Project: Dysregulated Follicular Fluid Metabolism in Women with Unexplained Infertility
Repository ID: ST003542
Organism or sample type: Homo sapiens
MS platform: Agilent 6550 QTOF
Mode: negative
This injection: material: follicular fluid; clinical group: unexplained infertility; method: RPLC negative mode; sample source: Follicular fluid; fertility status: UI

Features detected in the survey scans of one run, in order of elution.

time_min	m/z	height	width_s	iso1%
4.95	249.1080	7.2e2	56	-
4.95	194.0789	6.5e2	39	-
4.95	120.9347	4.7e2	18	-
4.98	242.9822	2.1e3	86	-
4.98	409.2124	7.7e2	32	-
4.98	234.9955	7.0e2	20	-
4.98	171.0157	6.7e2	13	-
4.98	200.9545	5.3e2	11	-
4.98	256.7621	4.8e2	38	-
4.98	511.0079	4.4e2	19	-
5.00	155.8613	3.4e3	194	-
5.00	207.8314	2.2e3	243	-
5.00	122.8903	1.5e3	230	-
5.00	159.8417	1.0e3	35	-
5.00	258.8136	9.7e2	148	-
5.00	224.9922	9.5e2	72	-
5.00	424.9859	6.6e2	17	-
5.00	465.0092	6.3e2	13	-
5.00	211.1284	6.0e2	32	-
5.00	363.2132	5.8e2	22	-
5.00	330.9157	5.8e2	36	-
5.00	482.9983	5.2e2	27	-
5.00	467.0023	4.6e2	17	-
5.00	232.9217	3.9e2	11	-
5.00	521.0028	3.1e2	10	-
5.02	128.8881	4.7e3	180	-
5.02	161.8404	2.3e3	228	-
5.02	293.1692	2.2e3	43	-
5.02	236.0992	1.4e3	32	-
5.02	368.9901	1.2e3	30	-
5.02	360.9936	9.3e2	41	-
5.02	220.1413	7.6e2	43	-
5.02	399.0045	7.2e2	18	-
5.02	198.9960	6.5e2	13	-
5.02	270.7927	6.5e2	80	-
5.02	251.0898	6.1e2	20	-
5.02	200.9937	5.8e2	59	-
5.02	474.9878	5.4e2	10	-
5.02	351.1297	5.3e2	20	-
5.02	460.9920	4.8e2	15	-
